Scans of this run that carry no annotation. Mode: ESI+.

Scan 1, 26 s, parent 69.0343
69.0344 100
53.0032 14
53.9982 1
56.9258 1

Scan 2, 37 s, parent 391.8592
372.0663 100
321.0501 66
386.8536 64
348.8756 38
312.0443 37
330.8665 27
219.0185 27
274.9064 26
204.0128 24
320.8781 22
292.9165 22
189.0077 21
358.8674 20
177.0074 19
261.0289 18
198.0126 18
249.0286 17
210.0129 17
216.0130 17
240.0231 17
168.0024 16
195.0074 15
302.8725 15
162.0017 15
225.0180 14
368.8443 14
342.0557 12
228.0227 12
246.9119 11
174.0018 11
183.0074 11
323.0136 10
327.0503 6
381.0690 6
84.9603 6
250.9378 5

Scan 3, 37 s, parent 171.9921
84.9604 100
102.9709 45
132.0147 32
120.9814 31
150.0251 15
71.9527 10
104.0200 9
122.0304 9
138.9918 8
56.9657 6
143.9978 5
88.9532 4

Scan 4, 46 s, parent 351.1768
84.0815 100
267.1346 91
351.1808 67
333.1667 54
126.0919 46
112.0763 43
70.0660 40
128.0712 35
297.1457 20
81.0343 14
110.0609 13
334.1132 13
268.1383 13
96.0450 12
130.0865 11
315.1556 10
85.0290 10
334.1533 10
164.1073 9
189.1239 9
98.0607 8
194.0812 8
279.1346 7
86.0970 7
176.1077 7
87.0448 7
82.0659 7
142.0865 7
208.0970 7
188.0923 4

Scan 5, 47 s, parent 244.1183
70.0659 100
244.1176 94
97.0291 73
112.0763 52
84.0451 51
198.1130 49
130.0504 45
112.0511 37
112.0399 27
72.0816 24
127.0394 22
226.0716 21
150.0916 20
140.1074 19
116.0712 18
84.0815 18
143.0583 17
226.1213 17
69.0344 16
98.0608 16
196.0971 16
126.0919 16
114.0559 16
100.0764 15
180.0662 13
134.0454 12
86.0606 12
158.0807 11
140.0703 11
101.0236 11
227.1024 10
182.0808 10
154.0856 9
98.0966 8
85.0288 8
60.0814 8

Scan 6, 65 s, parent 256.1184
256.1172 100
114.0555 58
107.0498 27
156.0660 20
84.0815 18
70.0660 17
150.0765 17
97.0291 16
144.1023 15
152.0712 15
68.0503 12
87.0448 11
208.0964 10
132.0660 9
238.1175 9
126.0920 9
155.0816 8
239.1013 7
85.0657 7
101.0604 7
125.0715 6
210.1122 6
112.0877 6
170.0815 6
108.0444 5
81.0337 5
240.0858 5
239.1395 5
124.0752 5
126.0546 5
55.0548 5
164.0696 4
178.0970 4
238.0694 4
142.0497 4
154.0859 4

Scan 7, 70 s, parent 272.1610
84.0815 100
70.0660 85
154.0866 74
172.0973 64
110.0606 54
255.1351 53
127.0871 48
99.0447 44
166.0535 36
110.0971 29
89.0426 28
254.1009 27
107.0497 25
128.0711 25
183.1129 24
254.1399 24
116.0713 23
112.0873 22
111.0926 20
74.0245 20
158.0927 19
175.1195 18
72.0816 18
87.0448 18
165.1027 17
98.0607 17
146.0815 17
142.0864 17
182.1179 17
141.1021 16
100.0766 16
81.0343 14
86.0606 14
71.0500 13
140.0710 13
134.0605 13

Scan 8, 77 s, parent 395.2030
311.1610 100
395.2017 96
359.1820 88
86.0972 78
154.0868 72
230.1392 60
164.1074 55
377.1941 47
246.1339 42
166.0732 33
96.0450 31
212.1279 24
359.1445 21
107.0498 21
137.0603 18
84.0817 18
341.1714 18
312.1641 18
70.0660 17
179.0820 16
360.1879 16
82.0658 16
198.0770 15
110.0606 15
85.0291 14
69.0706 14
110.0967 13
194.1182 13
233.1501 13
196.1336 13
122.0605 13
138.0552 13
97.0291 13
128.1073 12
98.0970 11
293.1504 11

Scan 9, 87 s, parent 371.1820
258.1342 100
107.0498 82
120.0660 81
70.0660 58
371.1869 58
354.1570 48
266.1240 39
121.0656 33
96.0816 33
226.1080 30
124.0763 27
210.0770 24
85.0290 24
86.0606 19
84.0814 18
75.0447 17
154.0865 15
74.0607 14
209.1293 14
72.0814 14
116.0711 13
127.0396 13
97.0289 13
137.0600 13
152.0708 13
81.0341 13
168.1027 13
205.0714 12
240.1233 12
69.0344 12
98.0607 12
210.1118 11
147.0656 7
87.0446 7
102.0555 6
248.1132 6

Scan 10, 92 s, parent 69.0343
69.0343 100
53.0031 13

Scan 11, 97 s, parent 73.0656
56.0504 100
55.0551 78
73.0656 54
57.0344 25
53.0395 4

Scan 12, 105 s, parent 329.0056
98.9849 100
151.0757 14
174.9926 12
312.1449 10
176.9894 6
252.9979 6
116.9953 5
70.0661 4

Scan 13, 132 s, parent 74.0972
74.0973 100
56.0504 39
57.0344 10
58.0296 3
58.0661 3
57.0538 2

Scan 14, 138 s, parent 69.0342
69.0343 100
53.0032 16

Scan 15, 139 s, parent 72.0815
72.0816 100
55.0552 64
57.0583 23
56.0585 5
56.0504 5

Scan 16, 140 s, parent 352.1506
352.1499 100
190.1443 90
292.1302 85
130.1232 64
107.0498 36
274.1189 35
112.1128 34
70.0660 33
84.0815 30
334.1416 28
262.1194 26
72.0815 26
137.0601 23
85.0289 22
168.0635 22
293.1323 21
316.1308 19
97.0290 18
216.0873 17
98.0970 15
256.1076 14
275.1238 14
69.0342 14
190.0864 8
127.0394 8
191.1478 8
334.1830 7
81.0342 7
123.0443 7
172.1338 7
167.0718 7
194.9739 6
71.0500 6
246.0977 6
335.1590 6
191.1195 6

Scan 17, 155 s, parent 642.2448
107.0498 100
122.0276 60
228.0695 49
108.0531 7
229.0726 6
163.0606 6
85.0292 4

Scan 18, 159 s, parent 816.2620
107.0498 100
122.0275 50
228.0695 48
205.0711 8
391.1257 6
229.0726 5
187.0611 5
108.0530 5
127.0394 5

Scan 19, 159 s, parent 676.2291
107.0498 100
122.0276 64
228.0695 59
229.0732 6
108.0531 6

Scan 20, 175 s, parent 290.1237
254.1032 100
272.1140 52
128.0714 48
137.0602 46
107.0497 45
84.0817 42
184.0973 36
182.0816 36
272.1501 35
121.0652 27
70.0658 26
154.0866 26
86.0970 25
85.0291 24
81.0340 14
200.0918 13
127.0393 13
69.0342 13
100.1126 13
111.0445 13
126.0918 13
126.0556 12
273.0852 11
88.0396 11
97.0292 11
194.0816 10
138.0917 10
244.1552 9
124.0760 9
197.0720 9
71.0499 9
72.0816 9
102.0553 9
84.0451 9
143.1181 8
226.0717 8

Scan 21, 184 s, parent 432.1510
432.1491 100
108.0814 63
152.0711 58
70.0660 27
106.0659 23
127.0396 16
170.0814 14
85.0291 14
136.0759 13
154.0865 13
134.0603 13
160.0760 12
124.0760 12
86.0970 12
109.0288 10
107.0496 10
81.0341 10
172.0978 8
84.0815 5
97.0291 5
69.0343 5
72.0816 5
142.0657 4
414.1362 4
101.0240 4
153.0744 4
137.0598 4
112.0761 4
99.0446 4
130.0867 3
145.0495 3
163.0597 3
96.0815 3
73.0291 3
187.0607 3
128.0713 3

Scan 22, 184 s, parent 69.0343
69.0343 100
53.0031 17

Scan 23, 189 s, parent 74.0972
74.0972 100
56.0504 32
57.0344 9
57.0537 3
58.0296 3
58.0660 2

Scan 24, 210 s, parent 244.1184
168.1023 100
226.1082 84
244.1165 81
84.0814 61
167.0343 47
70.0659 38
81.0342 36
151.0392 33
69.0341 28
212.0558 28
166.0869 27
101.0240 27
112.0761 26
195.0293 26
100.0763 25
83.0498 25
127.0394 23
169.1055 22
142.0326 22
84.0451 21
95.0499 20
107.0497 20
139.0390 20
138.0914 13
208.0977 12
79.0548 12
111.0442 11
227.1089 11
110.0605 10
67.0551 10
124.0763 10
98.0608 10
169.0500 10
86.0608 10
137.0596 10
198.1113 10

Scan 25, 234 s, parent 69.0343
69.0343 100
53.0031 17

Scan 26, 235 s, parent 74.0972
74.0972 100
56.0504 28
57.0344 7
58.0297 3
58.0659 2
57.0537 2

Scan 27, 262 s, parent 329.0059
98.9849 100
137.0602 17
174.9928 15
176.9896 6
252.9978 6
194.0488 6
116.9953 5
200.0710 4

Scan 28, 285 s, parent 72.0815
72.0816 100
55.0552 74
57.0582 29
56.0585 5
56.0504 5
53.0395 3

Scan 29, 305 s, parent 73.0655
73.0656 100
56.0504 19
55.0552 6
57.0344 4
53.0031 2

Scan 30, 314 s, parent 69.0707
53.0031 100
69.0707 16
54.0065 5

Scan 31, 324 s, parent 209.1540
83.0499 100
167.1434 77
209.1531 75
121.1017 72
95.0498 52
151.1122 51
83.0863 50
107.0497 48
81.0706 45
107.0861 44
109.1018 41
192.1019 40
109.0654 38
55.0551 38
93.0705 32
136.0761 30
165.0549 29
164.0706 29
105.0341 27
149.0957 25
133.1017 24
191.1433 23
79.0549 23
192.0658 22
182.0819 21
137.0602 20
95.0862 19
97.0655 19
153.0915 19
150.0551 18
135.0811 18
125.0967 18
191.0830 17
150.0911 17
111.0810 17
131.0860 16

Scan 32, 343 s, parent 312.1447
312.1437 100
152.0710 29
84.0815 25
151.0393 17
127.0396 16
96.0816 14
107.0499 13
192.1024 13
109.0654 11
85.0291 11
137.0236 9
109.0291 8
125.0601 8
81.0340 7
151.0752 7
205.0706 7
294.1334 7
99.0444 7
193.0493 6
126.0914 6
97.0288 6
108.0525 5
249.1232 5
170.0812 5
168.1016 5
69.0341 5
133.0857 4
70.0656 4
153.0542 4
103.0395 4
74.0606 3
111.0444 3
169.0498 3
73.0653 3
247.1437 3
276.1236 3

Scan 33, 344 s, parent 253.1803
85.0292 100
81.0342 82
146.0606 75
98.9848 75
236.0921 75
93.0705 71
81.0707 68
176.0712 65
235.1336 65
109.0654 61
110.0719 61
218.0822 59
194.0816 58
97.0655 56
110.0609 54
71.0500 53
91.0549 52
97.0291 52
107.0861 52
69.0708 51
95.0862 51
70.0661 50
208.0971 48
123.0808 48
107.0497 48
137.0600 48
95.0499 47
253.1808 47
125.0965 47
209.0928 46
120.0814 45
147.1171 44
121.0651 44
87.0448 44
206.0816 41
69.0343 41

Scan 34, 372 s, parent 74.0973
74.0973 100
56.0504 37
57.0344 8
58.0298 3
57.0537 2

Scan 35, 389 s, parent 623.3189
144.0813 100
217.0979 75
218.1007 12
145.0845 7

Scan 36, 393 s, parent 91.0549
91.0549 100
65.0394 11
66.0427 1

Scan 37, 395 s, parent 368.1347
108.0451 100
126.0555 82
97.0292 72
368.1328 64
350.1241 46
144.0662 38
107.0496 32
91.0549 28
145.0652 24
85.0292 22
70.0660 21
117.0703 20
98.0605 19
127.0396 16
137.0599 14
351.1265 14
69.0342 14
161.0600 13
84.0814 13
80.0501 13
81.0341 12
207.0660 12
96.0451 11
109.0287 10
282.1534 10
332.1147 9
99.0447 9
189.0549 5
87.0448 5
84.0451 4
123.0444 4
127.0589 4

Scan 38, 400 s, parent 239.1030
89.0605 100
239.1058 65
124.0763 51
136.1001 51
179.0825 48
193.0983 44
147.0921 44
133.0865 37
95.0863 35
151.0393 34
122.0687 32
121.0654 31
222.1133 31
136.0761 28
194.0277 26
195.1126 26
155.0345 24
221.0957 23
137.0602 22
193.0611 21
86.0607 19
119.0860 19
222.0766 18
175.0872 18
81.0706 18
221.1545 16
151.0759 14
93.0706 13
180.1012 12
133.1012 12
91.0549 12
221.1290 12
79.0547 12
197.0925 12
175.1492 11
164.0708 11

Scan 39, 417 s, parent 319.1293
319.1285 100
177.0554 70
107.0499 51
151.0394 46
149.0603 34
274.1657 28
126.0917 28
159.1131 24
301.1161 24
84.0814 24
72.0814 23
137.0600 21
74.0607 21
108.0451 21
188.1108 20
86.0972 11
160.1164 11
174.0945 10
259.1087 9
81.0343 8
302.1087 8
211.0868 8
88.0401 8
130.0654 8
210.1499 7
201.1118 7
86.0606 7
80.0503 7
273.1167 7
109.0288 7
260.1139 7
206.0810 6
213.0879 6
166.0865 6
302.1489 6
152.0709 6

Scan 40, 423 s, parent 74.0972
74.0973 100
56.0504 22
57.0344 5
58.0298 2
57.0537 1

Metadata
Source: Cyrtopodium glutiniferum
MS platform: Q Exactive Plus
Preparation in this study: Orchid extracts analysed on a Q Exactive Plus mass spectrometer.
Project: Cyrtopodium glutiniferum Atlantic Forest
